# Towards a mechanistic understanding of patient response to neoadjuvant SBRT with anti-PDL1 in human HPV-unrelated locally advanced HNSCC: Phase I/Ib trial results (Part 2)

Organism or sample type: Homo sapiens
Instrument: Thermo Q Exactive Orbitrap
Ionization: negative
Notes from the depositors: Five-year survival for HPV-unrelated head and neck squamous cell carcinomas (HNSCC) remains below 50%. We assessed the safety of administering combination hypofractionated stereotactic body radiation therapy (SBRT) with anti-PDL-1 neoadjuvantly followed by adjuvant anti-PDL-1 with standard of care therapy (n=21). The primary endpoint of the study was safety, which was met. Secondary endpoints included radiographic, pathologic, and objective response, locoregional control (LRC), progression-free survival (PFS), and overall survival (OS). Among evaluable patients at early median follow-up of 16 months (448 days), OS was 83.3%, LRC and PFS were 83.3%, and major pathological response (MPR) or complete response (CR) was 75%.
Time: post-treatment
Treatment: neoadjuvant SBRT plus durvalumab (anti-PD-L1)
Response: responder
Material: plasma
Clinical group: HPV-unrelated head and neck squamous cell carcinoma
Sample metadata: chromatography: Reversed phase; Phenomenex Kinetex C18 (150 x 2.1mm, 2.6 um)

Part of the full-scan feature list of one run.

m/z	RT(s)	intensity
206.031	218	3.5e4
278.079	218	3.5e4
251.080	218	3.2e4
134.058	219	1.8e5
170.071	219	3.6e4
156.056	219	1.6e5
134.071	219	1.1e5
201.089	219	8.1e4
117.044	219	5.0e4
277.095	219	4.4e4
221.046	219	3.8e4
129.045	219	3.7e4
86.023	219	2.9e4
136.890	220	6.9e4
139.014	220	5.0e4
141.029	220	4.9e4
108.032	220	3.8e4
291.111	220	3.5e4
214.109	220	3.1e4
181.015	220	3.0e4
185.070	220	5.5e4
830.592	220	4.6e4
152.009	220	4.1e4
293.127	220	3.9e4
136.033	220	2.9e4
162.077	221	8.1e4
279.075	221	3.8e4
175.036	221	3.5e4
110.023	221	3.0e4
212.021	221	2.7e4
129.019	221	1.2e5
170.022	221	9.1e4
185.065	221	7.1e4
184.038	221	5.1e4
174.053	221	4.7e4
91.005	221	4.2e4
188.045	221	3.9e4
206.031	221	3.7e4
172.014	221	3.6e4
214.060	221	3.2e4
124.027	221	3.0e4
236.032	221	2.7e4
80.024	221	1.2e5
153.020	221	6.9e4
168.019	221	4.9e4
116.012	221	4.1e4
173.070	221	4.0e4
209.046	221	3.5e4
231.042	221	3.4e4
238.073	221	2.9e4
122.022	222	4.1e4
166.025	222	3.4e4
197.070	222	3.8e4
84.021	222	2.8e4
252.100	222	1.8e5
200.093	222	1.7e5
185.082	222	1.3e5
188.093	222	1.1e5
227.104	222	1.1e5
264.100	222	1.0e5
240.100	222	8.6e4
216.088	222	8.1e4
266.116	222	8.1e4
251.105	222	6.8e4
278.116	222	5.7e4
243.100	222	5.7e4
176.093	222	4.8e4
197.082	222	4.6e4
150.049	222	4.5e4
255.100	222	4.2e4
241.120	222	4.0e4
268.059	222	3.3e4
164.082	222	2.9e4
329.270	223	9.2e4
214.109	223	3.0e4
154.027	223	1.8e5
379.252	225	7.2e4
509.362	225	4.6e4
792.532	225	3.9e4
389.309	226	1.6e5
519.390	226	1.4e5
554.302	226	1.3e5
351.203	226	8.5e4
309.280	226	4.9e4
94.924	226	4.7e4
636.261	226	3.9e4
102.018	226	3.4e4
130.956	226	3.2e4
533.406	226	2.3e4
680.750	226	2.3e4
738.508	226	1.8e4
208.934	226	1.8e5
747.566	226	1.8e5
173.081	226	1.6e5
134.046	226	1.6e5
154.946	226	1.6e5
88.003	226	1.5e5
816.577	226	1.4e5
128.958	226	1.2e5
810.530	226	1.2e5
828.576	226	1.2e5
135.066	226	1.1e5
632.318	226	1.0e5
818.591	226	1.0e5
132.867	226	9.6e4
854.592	226	8.4e4
844.607	226	8.0e4
137.034	226	7.3e4
857.675	226	7.2e4
92.927	226	6.6e4
855.660	226	6.3e4
104.953	226	6.1e4
856.607	226	5.9e4
232.924	226	5.8e4
885.549	226	5.8e4
149.082	226	5.7e4
761.582	226	5.5e4
775.598	226	5.3e4
275.054	226	5.2e4
215.105	226	5.2e4
184.915	226	5.0e4
588.331	226	4.5e4
538.315	226	4.5e4
288.998	226	3.7e4
829.643	226	3.4e4
173.957	226	3.2e4
504.308	226	3.0e4
452.278	226	2.8e4
174.886	226	2.7e4
778.561	226	2.7e4
87.019	226	2.5e4
387.115	226	2.4e4
869.674	226	2.4e4
773.582	226	2.3e4
868.606	226	2.3e4
480.310	226	2.2e4
341.999	226	2.1e4
762.508	226	2.0e4
141.985	226	1.9e4
219.087	226	1.8e4
158.911	227	1.8e5
288.778	227	1.8e5
160.910	227	1.6e5
160.934	227	1.6e5
192.911	227	1.4e5
210.930	227	1.3e5
217.002	227	1.3e5
295.807	227	1.2e5
159.938	227	1.2e5
100.003	227	1.2e5
125.899	227	1.2e5
253.809	227	1.1e5
115.002	227	9.5e4
142.974	227	9.4e4
101.932	227	9.1e4
540.331	227	8.8e4
201.112	227	7.4e4
142.980	227	7.4e4
148.062	227	7.0e4
156.990	227	6.5e4
290.776	227	6.4e4
134.864	227	6.4e4
478.294	227	6.0e4
135.970	227	5.7e4
198.839	227	5.4e4
248.973	227	5.0e4
526.351	227	4.4e4
476.278	227	4.2e4
98.938	227	4.1e4
201.025	227	4.0e4
842.591	227	3.8e4
803.623	227	3.6e4
145.922	227	3.6e4
861.550	227	3.6e4
788.545	227	3.1e4
136.862	227	3.0e4
871.691	227	2.7e4
831.655	227	2.5e4
843.660	227	2.4e4
113.925	227	2.2e4
229.108	227	2.1e4
500.278	227	2.1e4
151.039	227	2.0e4
776.453	227	1.9e4
365.219	227	1.8e4
870.621	227	1.8e4
878.590	227	1.6e4
482.254	227	1.4e5
165.018	227	1.1e5
174.953	227	1.0e5
241.144	227	9.7e4
212.926	227	6.4e4
215.128	227	5.7e4
187.009	227	5.1e4
172.993	227	4.8e4
171.946	227	4.5e4
127.896	227	4.4e4
315.181	227	3.4e4
245.139	227	2.8e4
199.097	227	2.4e4
98.974	227	1.9e4
242.176	227	1.4e5
171.102	227	1.0e5
243.160	227	9.9e4
354.852	227	8.9e4
73.028	227	6.2e4
240.160	227	5.9e4
352.856	227	5.9e4
211.921	227	4.2e4
207.105	227	2.9e4
227.128	227	2.8e4
138.018	227	2.5e4
89.940	227	2.4e4
552.367	227	2.4e4
169.086	227	2.3e4
257.139	227	1.9e4
137.071	227	1.7e4
231.087	227	1.6e4
290.903	228	8.7e4
180.940	228	8.5e4
174.040	228	7.2e4
292.900	228	6.3e4
240.907	228	6.0e4
131.070	228	5.2e4
229.144	228	5.1e4
352.997	228	4.7e4
221.121	228	4.3e4
316.889	228	4.0e4
171.019	228	3.9e4
299.802	228	3.9e4
237.915	228	3.9e4
257.176	228	3.8e4
259.155	228	3.7e4
214.922	228	3.3e4
130.086	228	3.2e4
269.176	228	3.0e4
554.346	228	3.0e4
359.171	228	2.8e4
215.092	228	2.6e4
199.133	228	2.5e4
271.192	228	2.3e4
227.201	228	2.2e4
256.846	228	2.1e4
340.000	228	1.8e4
253.217	228	1.5e4
108.055	228	1.8e5
150.066	228	1.3e5
138.066	228	1.2e5
134.071	228	1.2e5
283.191	228	1.1e5
282.207	228	9.9e4
111.019	228	9.0e4
231.123	228	7.9e4
165.077	228	7.5e4
81.044	228	7.2e4
162.077	228	6.7e4
112.936	228	6.7e4
125.034	228	6.6e4
177.077	228	6.1e4
156.942	228	6.0e4
94.040	228	5.9e4
123.968	228	5.6e4
189.077	228	5.5e4
558.333	228	5.1e4
80.024	228	4.7e4
124.965	228	3.9e4
285.207	228	3.7e4
98.954	228	3.6e4
156.996	228	3.5e4
351.997	228	2.9e4
191.093	228	2.8e4
526.314	228	2.8e4
306.960	228	2.8e4
117.045	228	2.6e4
215.165	228	2.6e4
173.995	228	2.5e4
287.186	228	2.5e4
213.149	228	2.5e4
111.055	228	2.3e4
217.108	228	2.3e4
142.978	228	2.2e4
281.249	228	2.0e4
146.071	228	1.0e5
143.107	228	5.8e4
161.889	228	5.4e4
172.997	228	4.4e4
166.890	228	3.2e4
229.180	228	2.8e4
175.098	228	2.3e4
241.074	228	2.1e4
138.969	228	1.6e4
238.911	229	1.9e5
187.133	229	1.1e5
173.117	229	1.1e5
164.888	229	9.4e4
348.997	229	8.2e4
196.885	229	6.6e4
162.887	229	6.5e4
285.989	229	5.9e4
231.160	229	4.9e4
201.149	229	4.6e4
203.092	229	4.3e4
203.128	229	3.8e4
185.117	229	3.7e4
113.023	229	3.5e4
189.112	229	3.4e4
273.171	229	3.2e4
177.948	229	2.9e4
243.123	229	2.6e4
640.292	229	2.5e4
131.016	229	2.3e4
246.939	229	2.3e4
292.945	229	2.2e4
301.202	229	2.1e4
401.291	229	2.0e4
118.941	229	2.0e4
270.812	229	1.9e4
255.233	229	1.8e5
157.122	229	1.1e5
76.969	229	9.9e4
204.903	229	7.1e4
217.144	229	4.5e4
163.889	229	3.8e4
215.009	230	9.5e4
206.905	230	3.3e4
192.890	230	1.8e4
135.044	230	1.3e4
271.228	230	3.7e4
203.904	230	2.9e4
245.175	230	2.9e4
260.818	230	2.2e4
259.191	230	2.2e4
243.196	230	2.1e4
217.072	230	1.4e4
238.870	230	1.7e5
178.944	230	1.7e5
199.896	230	1.5e5
237.871	230	1.5e5
234.872	230	1.4e5
584.357	230	1.4e5
278.870	230	1.1e5
277.874	230	1.1e5
236.870	230	1.0e5
242.872	230	8.1e4
299.099	230	6.2e4
580.326	230	6.0e4
346.993	230	5.9e4
202.902	230	5.3e4
129.018	230	5.2e4
133.013	230	4.4e4
356.848	230	4.4e4
171.138	230	4.3e4
201.904	230	4.3e4
240.076	230	2.6e4
299.044	230	2.5e4
93.000	230	2.4e4
481.886	230	2.2e4
293.943	230	2.1e4
99.970	230	2.0e4
818.553	230	1.9e4
259.819	230	1.9e4
275.879	230	1.8e4
437.267	230	1.7e4
269.212	230	1.7e4
201.957	230	1.6e4
161.099	230	1.6e4
200.949	230	1.5e4
219.087	230	1.3e4
264.821	230	1.1e4
239.871	231	9.1e4
378.241	231	7.2e4
346.056	231	3.1e4
146.023	231	3.0e4
262.819	231	2.5e4
287.223	231	2.0e4
250.942	231	1.8e4
273.207	231	1.7e4
85.028	231	4.2e4
240.081	231	1.7e4
286.083	231	1.6e4
84.020	231	1.2e4
185.154	231	1.0e4
147.029	232	5.6e4
143.914	232	5.5e4
334.797	232	2.7e4
202.928	232	1.4e4
193.023	232	8.7e4
173.008	232	7.2e4
171.910	232	3.0e4
312.855	232	2.9e4
308.855	232	1.4e4
241.870	232	1.3e4
261.819	232	1.2e4
314.858	232	1.1e4
309.856	232	2.4e4
310.854	232	2.4e4
398.849	232	2.2e4
590.346	232	1.6e4
111.007	233	1.9e5
336.795	233	2.1e4
